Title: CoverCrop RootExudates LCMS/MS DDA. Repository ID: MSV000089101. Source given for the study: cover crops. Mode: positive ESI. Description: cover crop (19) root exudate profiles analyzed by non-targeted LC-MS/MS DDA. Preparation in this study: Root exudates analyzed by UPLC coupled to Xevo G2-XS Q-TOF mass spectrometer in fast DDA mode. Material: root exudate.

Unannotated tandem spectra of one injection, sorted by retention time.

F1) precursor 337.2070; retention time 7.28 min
pk 84.0852 860 | pk 129.0767 807 | pk 131.0504 917 | pk 132.0855 632 | pk 145.1120 842 |
pk 151.0739 632 | pk 151.1198 826 | pk 166.0830 790 | pk 175.1106 965 | pk 191.0755 772 |
pk 193.0757 579 | pk 206.0876 526 | pk 209.1027 702 | pk 219.1475 632 | pk 223.8173 737 |
pk 233.1498 649 | pk 247.1478 772 | pk 263.1211 1000 | pk 263.1413 1000 | pk 293.1159 895 |
pk 297.0879 790 | pk 319.2408 544

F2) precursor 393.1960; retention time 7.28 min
pk 95.0933 411 | pk 107.0868 367 | pk 109.1028 722 | pk 114.0952 878 | pk 121.0991 500 |
pk 135.1241 567 | pk 138.1274 511 | pk 151.0828 533 | pk 169.0839 478 | pk 197.0846 456 |
pk 201.1378 556 | pk 237.1216 478 | pk 252.1050 389 | pk 292.1300 367 | pk 293.1670 578 |
pk 311.1269 722 | pk 331.2287 989 | pk 333.2003 478 | pk 334.1859 807 | pk 335.1813 1000 |
pk 335.1940 411 | pk 375.1996 689

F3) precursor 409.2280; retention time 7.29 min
pk 59.0542 516 | pk 101.0589 1000 | pk 101.0650 415 | pk 110.0637 315 | pk 153.0251 372 |
pk 161.0351 411 | pk 169.1109 372 | pk 170.0647 334 | pk 191.1544 611 | pk 216.0643 363 |
pk 247.1561 525 | pk 254.1215 439 | pk 277.1200 305 | pk 281.2756 363 | pk 321.2240 353 |
pk 327.1330 334 | pk 347.2233 372 | pk 348.2299 296 | pk 349.1941 372 | pk 351.2116 620 |
pk 364.2123 334 | pk 369.1907 525

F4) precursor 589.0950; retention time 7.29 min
pk 91.0571 349 | pk 94.0731 640 | pk 114.1016 512 | pk 125.0720 919 | pk 134.0969 454 |
pk 160.0737 512 | pk 163.1180 524 | pk 166.1279 570 | pk 178.1229 396 | pk 215.0917 500 |
pk 269.1423 442 | pk 324.2918 396 | pk 329.2435 442 | pk 368.7948 396 | pk 388.2394 512 |
pk 412.2016 384 | pk 416.1260 384 | pk 444.2079 419 | pk 451.2563 384 | pk 529.2744 1000 |
pk 531.2419 535 | pk 532.2791 617

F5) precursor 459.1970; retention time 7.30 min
pk 139.0363 606 | pk 149.0377 761 | pk 170.0655 592 | pk 173.0787 550 | pk 175.1206 521 |
pk 178.1261 536 | pk 206.1171 704 | pk 210.1899 1000 | pk 215.1062 662 | pk 222.0591 493 |
pk 267.0902 507 | pk 287.0874 803 | pk 302.1208 536 | pk 333.2138 690 | pk 343.1381 951 |
pk 345.0924 521 | pk 345.1122 536 | pk 401.1998 716 | pk 403.1551 914 | pk 403.6960 874 |
pk 404.1640 563 | pk 407.1827 577

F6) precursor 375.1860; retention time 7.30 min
pk 121.1052 283 | pk 147.0629 209 | pk 149.0277 339 | pk 162.1375 228 | pk 175.1526 345 |
pk 179.0911 191 | pk 193.0612 253 | pk 193.0831 283 | pk 193.1382 197 | pk 196.0417 333 |
pk 207.0740 271 | pk 212.0717 253 | pk 237.0484 314 | pk 242.0969 468 | pk 251.1501 259 |
pk 277.0778 191 | pk 317.1867 203 | pk 335.1840 234 | pk 353.0558 259 | pk 357.1976 240 |
pk 358.2458 493 | pk 375.1805 1000

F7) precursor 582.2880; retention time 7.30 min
pk 124.9699 492 | pk 160.0764 955 | pk 195.1961 686 | pk 218.1655 612 | pk 224.2360 537 |
pk 247.0965 522 | pk 272.1396 851 | pk 333.2032 985 | pk 333.2158 818 | pk 391.2634 612 |
pk 421.1235 657 | pk 427.0155 478 | pk 438.2866 567 | pk 456.1860 985 | pk 483.2122 657 |
pk 484.2996 970 | pk 500.1683 552 | pk 510.2822 567 | pk 542.2977 478 | pk 565.3232 1000 |
pk 568.7867 522 | pk 574.3365 597

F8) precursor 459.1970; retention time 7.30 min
pk 91.0548 357 | pk 94.0762 405 | pk 127.0513 369 | pk 149.0951 559 | pk 173.0763 797 |
pk 173.0976 357 | pk 198.1483 333 | pk 207.1113 357 | pk 215.0976 881 | pk 234.0680 583 |
pk 302.1161 821 | pk 343.1349 690 | pk 357.1617 1000 | pk 360.1866 714 | pk 369.8881 345 |
pk 375.2213 488 | pk 403.1596 652 | pk 403.1737 333 | pk 407.8094 440 | pk 416.1676 357 |
pk 441.2963 488 | pk 451.9867 345

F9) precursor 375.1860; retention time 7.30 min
pk 109.0973 605 | pk 121.1032 592 | pk 122.0972 474 | pk 149.1042 1000 | pk 152.1104 447 |
pk 157.1146 526 | pk 161.0621 487 | pk 173.0784 513 | pk 185.1372 724 | pk 204.1866 566 |
pk 223.0647 487 | pk 228.1840 500 | pk 245.1096 816 | pk 246.1362 526 | pk 273.2027 461 |
pk 277.1480 526 | pk 294.2184 447 | pk 317.1862 668 | pk 323.1405 566 | pk 331.1934 500 |
pk 334.1764 500 | pk 334.1961 566

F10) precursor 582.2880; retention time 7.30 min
pk 121.1077 175 | pk 159.0862 201 | pk 160.0653 175 | pk 257.0449 166 | pk 279.1609 245 |
pk 297.1557 227 | pk 325.1638 206 | pk 372.2322 219 | pk 381.0343 263 | pk 386.2276 175 |
pk 399.3167 175 | pk 459.2478 254 | pk 465.1566 175 | pk 465.1843 166 | pk 490.2659 171 |
pk 502.1740 171 | pk 505.3301 188 | pk 510.3475 171 | pk 543.1617 166 | pk 546.2969 232 |
pk 573.8276 210 | pk 582.2886 1000

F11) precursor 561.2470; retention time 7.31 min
pk 199.0762 202 | pk 201.1713 223 | pk 207.0757 228 | pk 207.1456 243 | pk 259.1628 243 |
pk 265.1022 400 | pk 265.1135 592 | pk 279.1553 300 | pk 297.2325 271 | pk 322.1518 186 |
pk 326.1402 182 | pk 337.1955 1000 | pk 337.2133 476 | pk 412.8086 251 | pk 432.2827 251 |
pk 461.2582 186 | pk 489.4024 202 | pk 503.2548 197 | pk 504.1765 194 | pk 531.2183 227 |
pk 532.2195 182 | pk 544.3204 202

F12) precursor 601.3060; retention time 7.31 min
pk 118.0888 453 | pk 138.1302 384 | pk 171.0766 407 | pk 318.1541 547 | pk 346.1871 872 |
pk 360.2480 489 | pk 377.2174 372 | pk 413.1258 500 | pk 423.0925 349 | pk 427.7315 1000 |
pk 434.2428 349 | pk 451.8306 419 | pk 453.2043 768 | pk 479.0813 361 | pk 488.7587 907 |
pk 570.3011 453 | pk 571.2879 605 | pk 572.2966 733 | pk 572.7856 512 | pk 580.3016 779 |
pk 583.3257 477 | pk 592.3067 523

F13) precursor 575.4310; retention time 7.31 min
pk 133.0886 618 | pk 137.0250 544 | pk 146.1072 500 | pk 246.0988 691 | pk 266.1211 765 |
pk 297.1884 824 | pk 301.1096 721 | pk 306.1149 662 | pk 323.1404 662 | pk 324.1987 574 |
pk 333.1298 971 | pk 333.1944 618 | pk 338.1526 588 | pk 383.8764 1000 | pk 421.2301 574 |
pk 424.2303 574 | pk 487.0877 633 | pk 515.2462 574 | pk 515.7900 779 | pk 517.2640 515 |
pk 549.2540 647 | pk 563.0801 721

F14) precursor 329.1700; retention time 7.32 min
pk 97.0646 71 | pk 98.0990 53 | pk 116.0751 77 | pk 119.0924 75 | pk 123.0830 84 |
pk 123.1220 101 | pk 129.0743 115 | pk 143.9868 77 | pk 146.1071 51 | pk 153.8369 64 |
pk 186.1052 79 | pk 187.1069 53 | pk 205.0508 53 | pk 213.1515 66 | pk 216.1136 75 |
pk 217.1638 101 | pk 246.1101 103 | pk 247.1234 1000 | pk 247.1402 285 | pk 248.1261 359 |
pk 260.1555 64 | pk 271.1263 79

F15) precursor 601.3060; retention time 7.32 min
pk 133.0821 119 | pk 177.1239 131 | pk 224.0931 186 | pk 238.1041 122 | pk 261.1969 146 |
pk 291.1297 99 | pk 291.2053 217 | pk 308.1850 119 | pk 322.1689 96 | pk 325.1721 96 |
pk 363.2383 96 | pk 395.0802 96 | pk 428.7068 96 | pk 439.5145 116 | pk 455.2466 128 |
pk 472.1297 96 | pk 501.2725 113 | pk 563.7954 201 | pk 564.9191 177 | pk 572.7938 166 |
pk 583.2084 183 | pk 601.3007 1000

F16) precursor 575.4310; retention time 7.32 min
pk 117.0936 462 | pk 160.0767 1000 | pk 161.0565 407 | pk 180.1512 725 | pk 192.1496 429 |
pk 254.1396 549 | pk 286.1088 966 | pk 344.2497 483 | pk 355.0984 571 | pk 359.1524 384 |
pk 361.1169 439 | pk 366.0374 483 | pk 367.2056 384 | pk 373.1870 626 | pk 383.1123 472 |
pk 391.2793 396 | pk 478.2004 384 | pk 508.4370 593 | pk 529.2120 407 | pk 531.2224 692 |
pk 550.8383 462 | pk 575.4296 470

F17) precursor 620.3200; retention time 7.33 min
pk 133.0895 411 | pk 174.0237 383 | pk 177.1162 452 | pk 200.1218 561 | pk 204.0479 397 |
pk 204.0959 466 | pk 291.1184 452 | pk 347.1503 1000 | pk 353.6835 383 | pk 387.2037 561 |
pk 420.2458 589 | pk 426.1613 520 | pk 432.7024 754 | pk 457.3432 425 | pk 466.2740 466 |
pk 466.3253 534 | pk 495.0722 411 | pk 498.5732 438 | pk 553.2711 411 | pk 561.2442 698 |
pk 564.2665 493 | pk 582.3045 589

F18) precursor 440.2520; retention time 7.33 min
pk 104.1105 356 | pk 113.0539 79 | pk 118.0599 53 | pk 153.1385 51 | pk 184.0761 1000 |
pk 185.0743 77 | pk 222.1518 67 | pk 243.1603 53 | pk 247.0746 81 | pk 261.0700 100 |
pk 266.1163 122 | pk 294.2532 112 | pk 320.2346 53 | pk 342.1475 65 | pk 359.1794 67 |
pk 361.2180 136 | pk 362.2244 55 | pk 376.1588 106 | pk 404.2016 69 | pk 409.2675 61 |
pk 422.2488 63 | pk 422.2616 61

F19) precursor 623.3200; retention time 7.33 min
pk 101.0248 424 | pk 129.0162 545 | pk 200.0648 439 | pk 207.0689 682 | pk 246.1234 1000 |
pk 273.1513 697 | pk 281.1445 545 | pk 288.1674 455 | pk 334.1706 424 | pk 364.3172 424 |
pk 418.2197 470 | pk 483.0538 606 | pk 531.8152 682 | pk 551.1620 561 | pk 553.1772 500 |
pk 584.3120 666 | pk 585.2545 1000 | pk 594.3212 606 | pk 595.8012 470 | pk 596.4493 439 |
pk 605.2212 500 | pk 618.6924 530

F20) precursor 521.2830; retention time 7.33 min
pk 132.1200 104 | pk 133.1048 74 | pk 137.0632 113 | pk 160.0766 173 | pk 161.0805 78 |
pk 189.1182 141 | pk 207.0695 212 | pk 215.0946 67 | pk 316.2720 84 | pk 342.2165 69 |
pk 354.3152 102 | pk 361.2019 72 | pk 385.2231 61 | pk 386.1913 136 | pk 433.4294 115 |
pk 439.7745 69 | pk 440.1393 1000 | pk 445.1952 69 | pk 470.8738 72 | pk 480.2117 165 |
pk 503.3379 95 | pk 521.2770 511

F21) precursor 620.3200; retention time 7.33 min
pk 109.1061 37 | pk 111.0856 54 | pk 132.1049 26 | pk 144.0413 29 | pk 160.0806 86 |
pk 161.1411 41 | pk 207.0640 39 | pk 217.0585 52 | pk 230.1552 28 | pk 237.1626 33 |
pk 251.1046 35 | pk 275.1333 23 | pk 320.1872 29 | pk 360.2226 70 | pk 390.2331 38 |
pk 394.1344 31 | pk 412.1725 32 | pk 470.8880 95 | pk 488.2903 49 | pk 514.2982 35 |
pk 576.2219 36 | pk 620.3283 1000

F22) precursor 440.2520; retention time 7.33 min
pk 85.1006 149 | pk 86.1014 86 | pk 104.1073 1000 | pk 114.0894 102 | pk 121.1037 86 |
pk 125.0041 223 | pk 125.0566 77 | pk 184.0671 234 | pk 184.0753 938 | pk 229.0740 84 |
pk 229.1249 107 | pk 244.1087 81 | pk 254.2018 79 | pk 263.1976 95 | pk 342.0568 86 |
pk 361.2602 165 | pk 366.3154 142 | pk 382.2423 123 | pk 400.2182 128 | pk 401.2008 84 |
pk 423.1932 112 | pk 423.2785 156

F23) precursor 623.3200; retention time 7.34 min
pk 160.0768 44 | pk 197.0850 38 | pk 298.1872 39 | pk 339.1717 38 | pk 345.2136 39 |
pk 363.2722 25 | pk 379.2463 24 | pk 394.2744 38 | pk 433.2717 42 | pk 439.1534 28 |
pk 479.2703 29 | pk 518.8697 31 | pk 519.2675 57 | pk 530.9308 23 | pk 538.8818 24 |
pk 542.2148 31 | pk 553.7461 26 | pk 564.2812 33 | pk 564.3557 24 | pk 581.3224 31 |
pk 587.9747 26 | pk 623.3286 1000

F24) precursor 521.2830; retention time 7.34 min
pk 129.0592 188 | pk 207.0670 269 | pk 222.1539 340 | pk 285.1413 188 | pk 286.1224 213 |
pk 286.1731 228 | pk 312.1292 193 | pk 331.1611 218 | pk 348.2155 233 | pk 350.1653 208 |
pk 416.2931 244 | pk 435.2572 203 | pk 440.1289 762 | pk 440.1451 1000 | pk 440.1648 254 |
pk 461.2563 183 | pk 480.2052 350 | pk 481.2410 350 | pk 482.2869 426 | pk 503.2636 223 |
pk 503.2861 198 | pk 517.2083 391

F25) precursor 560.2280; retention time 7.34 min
pk 160.0750 189 | pk 207.0624 171 | pk 207.0767 136 | pk 231.1476 141 | pk 264.0787 132 |
pk 265.1020 419 | pk 265.1108 1000 | pk 266.1117 203 | pk 296.1524 124 | pk 336.1774 218 |
pk 337.2008 238 | pk 337.2203 162 | pk 393.8180 124 | pk 403.1717 144 | pk 415.2009 115 |
pk 462.2289 288 | pk 469.2279 115 | pk 503.2233 252 | pk 519.2203 315 | pk 532.2664 144 |
pk 540.5606 132 | pk 541.9221 127

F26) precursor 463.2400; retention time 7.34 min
pk 131.0694 104 | pk 145.0538 137 | pk 160.0741 115 | pk 169.0746 180 | pk 175.1193 104 |
pk 182.0962 186 | pk 185.0921 116 | pk 235.1025 115 | pk 257.1134 1000 | pk 258.1275 142 |
pk 258.2241 109 | pk 259.1385 180 | pk 289.1342 104 | pk 310.2141 150 | pk 325.1582 251 |
pk 339.1867 134 | pk 340.2776 107 | pk 403.2165 123 | pk 404.2400 107 | pk 405.2289 172 |
pk 433.1452 137 | pk 445.2539 107

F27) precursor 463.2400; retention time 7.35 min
pk 109.0761 430 | pk 130.0574 200 | pk 133.1096 260 | pk 173.1006 205 | pk 197.1162 280 |
pk 201.1716 195 | pk 257.1090 1000 | pk 258.1135 500 | pk 259.1093 215 | pk 289.1424 325 |
pk 311.1286 320 | pk 316.2038 205 | pk 316.2542 335 | pk 352.0934 465 | pk 375.2150 250 |
pk 381.1434 210 | pk 385.1985 310 | pk 422.1728 370 | pk 424.1721 245 | pk 425.2283 230 |
pk 445.2183 380 | pk 446.2070 210

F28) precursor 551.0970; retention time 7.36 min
pk 109.0681 104 | pk 149.0258 269 | pk 179.0298 344 | pk 207.0614 266 | pk 207.0798 248 |
pk 229.0446 460 | pk 229.0551 1000 | pk 230.0496 189 | pk 234.2059 123 | pk 265.1150 139 |
pk 352.1703 164 | pk 385.1019 164 | pk 393.0884 148 | pk 413.1246 112 | pk 421.2539 156 |
pk 435.1086 317 | pk 463.3052 112 | pk 469.0934 134 | pk 478.2569 167 | pk 496.2438 115 |
pk 505.1461 112 | pk 511.1524 496

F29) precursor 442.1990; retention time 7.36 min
pk 114.0967 34 | pk 127.0683 39 | pk 225.1826 90 | pk 233.1269 33 | pk 233.1549 1000 |
pk 234.1533 61 | pk 234.1624 103 | pk 234.1779 35 | pk 236.1767 68 | pk 240.2135 38 |
pk 259.1406 37 | pk 264.2159 56 | pk 271.2143 49 | pk 296.2631 33 | pk 343.1555 44 |
pk 357.2562 47 | pk 378.2305 36 | pk 402.2053 43 | pk 410.1034 34 | pk 412.1683 71 |
pk 412.1804 53 | pk 425.2660 39

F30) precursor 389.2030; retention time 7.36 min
pk 91.0617 114 | pk 129.0537 110 | pk 141.0391 122 | pk 149.0299 118 | pk 151.0379 110 |
pk 191.1451 118 | pk 205.0265 144 | pk 222.0912 110 | pk 228.1554 127 | pk 248.1209 114 |
pk 262.1515 152 | pk 269.0956 118 | pk 276.2305 198 | pk 279.1479 207 | pk 287.1313 148 |
pk 287.1809 131 | pk 289.1817 114 | pk 290.1595 156 | pk 333.1879 144 | pk 348.1923 179 |
pk 348.2065 455 | pk 389.1992 1000

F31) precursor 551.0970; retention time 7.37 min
pk 149.0252 171 | pk 160.0768 116 | pk 171.0003 126 | pk 177.1153 146 | pk 179.0345 225 |
pk 207.0663 588 | pk 207.0738 245 | pk 229.0480 1000 | pk 243.1219 137 | pk 297.1660 160 |
pk 347.8061 160 | pk 348.1582 102 | pk 387.3014 132 | pk 413.1257 137 | pk 413.2400 104 |
pk 435.1161 100 | pk 469.0875 132 | pk 470.0851 109 | pk 490.3689 180 | pk 511.1540 384 |
pk 516.3305 139 | pk 536.9155 116

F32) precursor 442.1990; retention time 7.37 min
pk 137.0552 110 | pk 145.0515 86 | pk 147.0842 77 | pk 151.0809 83 | pk 160.0792 180 |
pk 181.0536 140 | pk 207.0743 167 | pk 212.1482 103 | pk 227.1709 88 | pk 230.1582 114 |
pk 233.1543 1000 | pk 234.1707 213 | pk 254.2392 68 | pk 292.1370 99 | pk 319.2183 68 |
pk 337.1386 68 | pk 340.1850 79 | pk 356.0929 83 | pk 382.1665 70 | pk 418.1768 70 |
pk 420.2453 112 | pk 442.1932 274

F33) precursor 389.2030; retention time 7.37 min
pk 84.0890 697 | pk 113.0656 618 | pk 125.0629 434 | pk 133.1083 434 | pk 135.0869 566 |
pk 137.1358 395 | pk 141.0663 487 | pk 157.1084 473 | pk 193.1007 566 | pk 218.1371 500 |
pk 244.9398 408 | pk 245.1419 395 | pk 249.1339 434 | pk 259.1689 408 | pk 260.1712 408 |
pk 263.1642 803 | pk 283.2148 460 | pk 292.1600 592 | pk 295.1401 447 | pk 329.1705 434 |
pk 331.1672 1000 | pk 348.1211 513

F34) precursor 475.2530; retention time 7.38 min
pk 113.0600 538 | pk 123.0796 564 | pk 179.0918 577 | pk 189.1351 1000 | pk 219.1124 461 |
pk 222.1290 1000 | pk 235.1304 500 | pk 262.1707 461 | pk 317.1663 423 | pk 337.2617 654 |
pk 349.1770 423 | pk 370.2390 423 | pk 378.1698 679 | pk 388.3465 410 | pk 390.2154 423 |
pk 400.2562 397 | pk 407.2315 423 | pk 415.2683 423 | pk 417.1871 526 | pk 457.2677 474 |
pk 457.3275 590 | pk 458.2630 487

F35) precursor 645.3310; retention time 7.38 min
pk 99.0183 493 | pk 157.0505 862 | pk 207.0680 937 | pk 219.0881 444 | pk 233.0586 481 |
pk 294.1077 419 | pk 315.1789 554 | pk 335.1117 444 | pk 407.2139 875 | pk 413.1252 599 |
pk 413.1367 1000 | pk 472.1929 431 | pk 499.3496 518 | pk 501.1415 542 | pk 508.6630 838 |
pk 511.1725 530 | pk 519.2538 567 | pk 547.3433 419 | pk 575.7497 394 | pk 612.2480 702 |
pk 627.3860 431 | pk 641.3394 468

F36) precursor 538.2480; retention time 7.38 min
pk 100.1164 120 | pk 127.0794 148 | pk 137.0984 116 | pk 153.0637 130 | pk 160.0785 187 |
pk 207.0655 550 | pk 207.0770 287 | pk 208.0779 162 | pk 217.1001 144 | pk 256.1549 275 |
pk 265.1068 1000 | pk 265.1196 608 | pk 266.1035 141 | pk 282.2464 180 | pk 333.1214 130 |
pk 346.7982 247 | pk 357.7731 173 | pk 365.1755 116 | pk 376.8257 359 | pk 463.2372 173 |
pk 498.2565 130 | pk 511.2763 317

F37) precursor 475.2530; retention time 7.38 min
pk 83.0863 59 | pk 83.0908 48 | pk 114.0971 43 | pk 147.1256 44 | pk 149.0235 51 |
pk 162.1023 45 | pk 189.1023 78 | pk 210.1438 46 | pk 242.2171 44 | pk 261.9964 41 |
pk 277.0899 41 | pk 281.2208 56 | pk 285.7244 45 | pk 308.1282 43 | pk 339.1521 50 |
pk 348.1873 61 | pk 363.9218 48 | pk 379.2052 44 | pk 414.2678 46 | pk 417.2306 75 |
pk 443.1496 64 | pk 475.2481 1000

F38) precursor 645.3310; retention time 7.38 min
pk 119.0505 292 | pk 149.0203 369 | pk 149.0262 278 | pk 151.0751 323 | pk 157.0538 1000 |
pk 177.1328 400 | pk 207.0659 308 | pk 225.1698 323 | pk 255.1641 346 | pk 314.1832 377 |
pk 366.2238 354 | pk 372.1903 285 | pk 413.1172 639 | pk 445.2821 431 | pk 521.9614 431 |
pk 525.1891 277 | pk 527.1473 338 | pk 565.1324 408 | pk 616.3319 369 | pk 617.3278 577 |
pk 621.1940 285 | pk 627.2570 354

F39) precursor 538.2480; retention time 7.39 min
pk 160.0835 218 | pk 164.0680 123 | pk 206.1598 105 | pk 207.0675 273 | pk 256.1568 118 |
pk 265.1062 1000 | pk 266.1092 98 | pk 289.1642 92 | pk 305.0710 83 | pk 321.1700 98 |
pk 341.2217 141 | pk 391.1689 83 | pk 420.9999 78 | pk 436.0369 130 | pk 438.7231 96 |
pk 445.2403 87 | pk 451.3144 112 | pk 483.2213 87 | pk 484.2970 96 | pk 497.2864 87 |
pk 498.3479 105 | pk 538.2416 327

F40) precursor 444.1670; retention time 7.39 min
pk 95.0924 38 | pk 124.0816 66 | pk 130.0630 230 | pk 130.0727 128 | pk 131.0717 70 |
pk 155.0619 46 | pk 160.0700 60 | pk 160.0799 70 | pk 211.0954 43 | pk 211.1084 68 |
pk 245.1080 137 | pk 246.1157 1000 | pk 247.1128 174 | pk 247.1304 75 | pk 253.1560 38 |
pk 284.1193 94 | pk 326.1358 41 | pk 369.1734 179 | pk 369.1872 356 | pk 370.1826 145 |
pk 370.2016 83 | pk 404.1361 40

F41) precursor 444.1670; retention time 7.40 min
pk 124.0753 45 | pk 130.0657 220 | pk 131.0738 32 | pk 144.0556 33 | pk 160.0776 38 |
pk 211.1060 68 | pk 212.0891 31 | pk 238.1192 41 | pk 239.1170 86 | pk 245.1089 98 |
pk 245.1265 49 | pk 246.1169 1000 | pk 247.1120 68 | pk 247.1212 180 | pk 284.1163 36 |
pk 351.1985 46 | pk 352.1946 30 | pk 369.1337 30 | pk 369.1874 352 | pk 370.1848 46 |
pk 386.3327 49 | pk 436.2425 32

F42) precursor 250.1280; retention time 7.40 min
pk 105.0708 65 | pk 111.0783 42 | pk 119.0856 72 | pk 119.0903 57 | pk 125.0497 44 |
pk 147.1163 46 | pk 151.0939 83 | pk 162.0722 57 | pk 168.1111 49 | pk 205.0940 91 |
pk 211.9839 77 | pk 218.8237 42 | pk 221.1238 75 | pk 221.1350 88 | pk 222.1195 65 |
pk 222.1332 184 | pk 223.1364 75 | pk 234.1253 99 | pk 235.1370 1000 | pk 235.1572 49 |
pk 236.1348 156 | pk 236.1491 42

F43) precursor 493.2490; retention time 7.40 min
pk 121.0680 286 | pk 251.1256 486 | pk 256.1069 407 | pk 262.2542 425 | pk 296.1331 352 |
pk 313.0889 298 | pk 339.1682 462 | pk 405.6994 516 | pk 417.3394 389 | pk 431.2144 292 |
pk 431.2569 365 | pk 433.2213 328 | pk 434.2136 255 | pk 436.1546 286 | pk 437.1383 516 |
pk 453.1208 255 | pk 470.8041 322 | pk 475.2963 316 | pk 476.2420 267 | pk 476.2903 255 |
pk 476.3441 261 | pk 493.2523 1000

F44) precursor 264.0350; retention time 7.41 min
pk 77.0358 33 | pk 91.0573 35 | pk 93.0788 37 | pk 95.0899 33 | pk 111.0849 43 |
pk 119.0834 83 | pk 119.0899 53 | pk 121.0255 138 | pk 121.0328 201 | pk 125.0131 45 |
pk 133.0345 55 | pk 143.0821 39 | pk 149.0231 1000 | pk 153.1386 118 | pk 174.1019 41 |
pk 183.0568 51 | pk 206.0963 49 | pk 208.1103 59 | pk 219.1817 40 | pk 235.1323 50 |
pk 249.1599 85 | pk 250.1587 45

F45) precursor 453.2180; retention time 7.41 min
pk 114.0911 542 | pk 149.0266 928 | pk 149.0991 617 | pk 174.1002 489 | pk 177.1375 978 |
pk 195.0833 447 | pk 199.1070 553 | pk 221.0831 383 | pk 237.1428 404 | pk 284.1003 617 |
pk 294.1376 394 | pk 323.1606 436 | pk 334.7021 606 | pk 349.2425 660 | pk 366.1457 457 |
pk 371.1886 1000 | pk 372.2702 564 | pk 404.3317 383 | pk 417.2503 723 | pk 432.7271 734 |
pk 435.1860 404 | pk 436.2573 436

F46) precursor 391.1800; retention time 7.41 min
pk 101.0133 442 | pk 129.0202 477 | pk 149.0442 570 | pk 169.0877 442 | pk 190.1301 453 |
pk 204.9861 659 | pk 232.9839 453 | pk 233.1939 616 | pk 233.2231 465 | pk 242.1303 570 |
pk 247.1112 604 | pk 260.1043 488 | pk 273.1551 384 | pk 293.1672 384 | pk 323.1808 419 |
pk 331.1880 830 | pk 333.1378 407 | pk 333.1728 1000 | pk 350.2010 477 | pk 355.0891 419 |
pk 373.2307 744 | pk 376.1547 488

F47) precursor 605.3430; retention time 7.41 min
pk 114.1191 170 | pk 160.0743 352 | pk 216.1200 214 | pk 229.1596 357 | pk 238.1017 181 |
pk 295.1337 286 | pk 307.1638 210 | pk 333.2062 1000 | pk 392.1815 203 | pk 412.2118 187 |
pk 430.3356 181 | pk 446.1757 220 | pk 458.8455 286 | pk 487.7151 209 | pk 490.7206 445 |
pk 513.3605 363 | pk 523.3240 203 | pk 545.2118 352 | pk 547.2746 324 | pk 552.2075 176 |
pk 574.3400 253 | pk 597.3995 258

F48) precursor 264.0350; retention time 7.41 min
pk 77.0440 24 | pk 90.0562 22 | pk 111.0782 25 | pk 112.9706 34 | pk 121.0212 51 |
pk 121.0314 218 | pk 132.0553 32 | pk 145.1041 24 | pk 148.1117 24 | pk 149.0254 1000 |
pk 163.1084 33 | pk 171.0577 61 | pk 189.0504 32 | pk 207.0645 64 | pk 207.0717 69 |
pk 207.1222 21 | pk 222.1252 64 | pk 235.1379 55 | pk 241.0864 37 | pk 248.1554 46 |
pk 249.1454 38 | pk 249.1614 46

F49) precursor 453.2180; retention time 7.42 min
pk 109.1048 596 | pk 114.0958 332 | pk 127.0725 477 | pk 133.1025 502 | pk 137.1009 306 |
pk 149.0214 400 | pk 153.0431 545 | pk 155.0704 298 | pk 185.0946 290 | pk 186.1388 417 |
pk 201.1090 290 | pk 210.1296 519 | pk 256.1344 255 | pk 261.1317 323 | pk 264.0439 340 |
pk 291.2036 417 | pk 311.1143 290 | pk 338.1616 290 | pk 339.1676 366 | pk 348.2436 409 |
pk 352.1491 528 | pk 453.2118 1000

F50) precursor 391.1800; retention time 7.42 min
pk 109.1089 500 | pk 135.1199 470 | pk 145.1084 1000 | pk 155.1065 420 | pk 179.1088 500 |
pk 181.0900 400 | pk 204.9790 427 | pk 214.9123 420 | pk 217.1692 440 | pk 219.1072 780 |
pk 248.2165 430 | pk 265.1482 380 | pk 279.2254 400 | pk 293.1294 390 | pk 295.1815 540 |
pk 310.2249 620 | pk 331.1868 940 | pk 333.1638 980 | pk 333.2094 480 | pk 364.3330 550 |
pk 373.2184 470 | pk 374.2221 480

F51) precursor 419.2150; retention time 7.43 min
pk 119.0859 348 | pk 135.0572 413 | pk 149.0248 478 | pk 151.0795 1000 | pk 179.1248 391 |
pk 219.1851 533 | pk 220.1562 413 | pk 240.1575 348 | pk 254.2139 609 | pk 261.1676 348 |
pk 270.1483 359 | pk 282.1510 337 | pk 289.1511 380 | pk 299.1570 457 | pk 302.2476 861 |
pk 319.1740 511 | pk 337.0227 348 | pk 338.2198 750 | pk 361.2147 620 | pk 373.2371 435 |
pk 401.2544 522 | pk 419.2125 683

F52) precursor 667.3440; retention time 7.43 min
pk 181.1087 49 | pk 231.0612 52 | pk 260.1258 46 | pk 262.1104 42 | pk 290.1022 132 |
pk 321.1797 45 | pk 372.2442 82 | pk 392.1047 58 | pk 409.2574 49 | pk 429.3145 52 |
pk 466.7170 68 | pk 482.3104 76 | pk 484.0821 64 | pk 493.2495 48 | pk 534.2062 45 |
pk 566.7717 51 | pk 598.7446 60 | pk 625.2517 94 | pk 632.1013 91 | pk 649.8234 51 |
pk 650.4030 68 | pk 667.3532 1000

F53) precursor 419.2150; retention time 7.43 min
pk 126.8848 259 | pk 158.0739 281 | pk 162.0869 330 | pk 169.1019 456 | pk 176.0591 449 |
pk 207.0733 295 | pk 221.1133 379 | pk 237.1229 281 | pk 246.9207 344 | pk 254.2069 267 |
pk 261.1907 295 | pk 288.0805 505 | pk 288.1844 386 | pk 302.2476 288 | pk 305.1495 358 |
pk 331.2212 351 | pk 357.2394 295 | pk 359.2184 267 | pk 361.2083 295 | pk 378.1763 302 |
pk 401.2385 340 | pk 419.2179 1000

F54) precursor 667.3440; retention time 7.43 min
pk 107.0896 65 | pk 160.0755 121 | pk 214.0494 90 | pk 242.1749 106 | pk 288.1426 67 |
pk 323.2036 69 | pk 329.2096 58 | pk 382.1728 60 | pk 443.1544 69 | pk 451.9152 65 |
pk 502.1577 58 | pk 597.3644 62 | pk 607.3285 59 | pk 607.3460 83 | pk 608.1818 56 |
pk 621.5101 86 | pk 622.6933 134 | pk 623.3586 84 | pk 628.3483 118 | pk 650.3922 56 |
pk 664.3621 78 | pk 667.3426 1000

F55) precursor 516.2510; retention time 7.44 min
pk 111.0481 224 | pk 129.0548 204 | pk 139.9247 184 | pk 160.0722 323 | pk 252.1707 198 |
pk 257.9580 224 | pk 277.1382 184 | pk 339.2340 316 | pk 340.1789 270 | pk 351.2218 296 |
pk 353.1646 349 | pk 397.2225 244 | pk 407.7914 250 | pk 417.0678 263 | pk 418.2846 362 |
pk 421.1990 191 | pk 434.2914 237 | pk 475.1931 283 | pk 487.7521 327 | pk 488.2545 244 |
pk 507.2863 290 | pk 516.2466 1000

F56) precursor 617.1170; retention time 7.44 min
pk 160.0697 252 | pk 186.0849 265 | pk 188.1116 292 | pk 194.0493 204 | pk 229.0465 272 |
pk 261.1396 204 | pk 300.1417 211 | pk 305.1294 224 | pk 363.2135 633 | pk 402.1633 204 |
pk 403.0982 612 | pk 417.2299 245 | pk 444.1445 265 | pk 455.3228 204 | pk 504.7334 204 |
pk 515.0861 258 | pk 544.2048 245 | pk 552.8153 347 | pk 558.2552 238 | pk 571.2514 211 |
pk 583.3117 224 | pk 590.3225 1000

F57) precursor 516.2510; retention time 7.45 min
pk 89.0628 505 | pk 112.0772 484 | pk 119.0947 484 | pk 123.0852 577 | pk 154.0814 320 |
pk 160.0724 381 | pk 160.0858 783 | pk 174.1246 340 | pk 277.0751 464 | pk 282.1265 602 |
pk 319.2274 330 | pk 392.2386 649 | pk 400.1185 608 | pk 401.1597 557 | pk 417.2462 1000 |
pk 444.1575 351 | pk 451.2744 340 | pk 455.1426 598 | pk 458.1824 453 | pk 458.3466 557 |
pk 486.1378 392 | pk 508.2774 371

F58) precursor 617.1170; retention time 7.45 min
pk 127.0721 227 | pk 160.0881 369 | pk 191.1125 355 | pk 215.0888 440 | pk 273.1446 433 |
pk 292.1975 326 | pk 298.1468 397 | pk 316.1541 1000 | pk 320.1596 390 | pk 339.2353 333 |
pk 403.1067 796 | pk 411.1882 319 | pk 480.7877 263 | pk 481.2450 333 | pk 516.3464 312 |
pk 562.2631 305 | pk 571.1537 355 | pk 572.2333 312 | pk 582.9083 369 | pk 608.9767 326 |
pk 609.7866 291 | pk 610.2389 284

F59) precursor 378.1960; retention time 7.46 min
pk 130.0706 324 | pk 218.0965 310 | pk 219.1119 393 | pk 219.1559 338 | pk 227.0600 248 |
pk 230.0990 338 | pk 259.8859 276 | pk 263.1633 336 | pk 273.1957 297 | pk 275.1891 331 |
pk 281.1428 435 | pk 293.9992 379 | pk 296.0910 497 | pk 297.1963 1000 | pk 298.2027 443 |
pk 302.0822 297 | pk 319.1876 269 | pk 321.1994 627 | pk 321.2258 310 | pk 337.2039 276 |
pk 350.2890 290 | pk 361.2378 400

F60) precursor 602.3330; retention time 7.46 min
pk 141.0969 619 | pk 145.0506 771 | pk 207.0682 935 | pk 213.1664 413 | pk 224.0916 370 |
pk 249.0077 1000 | pk 331.7455 619 | pk 338.1144 500 | pk 371.1702 402 | pk 416.2553 435 |
pk 417.0642 380 | pk 438.3465 532 | pk 445.2125 489 | pk 506.2023 532 | pk 527.2758 402 |
pk 538.2558 402 | pk 541.2103 826 | pk 543.4507 587 | pk 580.8331 402 | pk 585.2517 728 |
pk 585.2839 467 | pk 587.8584 522

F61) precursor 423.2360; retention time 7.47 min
pk 93.0743 321 | pk 107.0925 150 | pk 109.0982 175 | pk 119.0564 128 | pk 119.0921 190 |
pk 123.0814 157 | pk 130.0506 186 | pk 149.1040 164 | pk 207.0676 160 | pk 235.1340 124 |
pk 280.1773 175 | pk 282.1503 1000 | pk 283.1427 157 | pk 284.1680 182 | pk 296.1805 171 |
pk 335.2784 263 | pk 341.1956 150 | pk 347.2106 131 | pk 377.1459 146 | pk 380.1827 394 |
pk 405.2664 157 | pk 423.2415 598

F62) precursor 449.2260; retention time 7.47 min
pk 91.0639 416 | pk 113.0688 508 | pk 123.0523 308 | pk 130.0694 433 | pk 207.0641 308 |
pk 239.0782 308 | pk 245.1228 481 | pk 271.1687 467 | pk 287.0519 358 | pk 339.2357 367 |
pk 345.1328 317 | pk 349.1892 416 | pk 361.2737 317 | pk 362.1651 283 | pk 380.9461 375 |
pk 388.2567 433 | pk 389.2802 367 | pk 391.2102 1000 | pk 391.2408 500 | pk 405.2353 375 |
pk 431.2502 542 | pk 431.2929 516

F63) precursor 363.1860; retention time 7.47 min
pk 83.0920 103 | pk 91.0538 120 | pk 135.1168 155 | pk 149.0269 437 | pk 171.1201 142 |
pk 196.1080 115 | pk 207.0662 142 | pk 215.1101 103 | pk 261.1395 123 | pk 275.2007 1000 |
pk 276.2077 125 | pk 282.1104 101 | pk 301.2096 271 | pk 301.2253 260 | pk 303.1952 135 |
pk 317.2070 221 | pk 322.2249 106 | pk 345.1989 343 | pk 345.2122 341 | pk 345.2231 145 |
pk 346.2022 118 | pk 363.1843 150
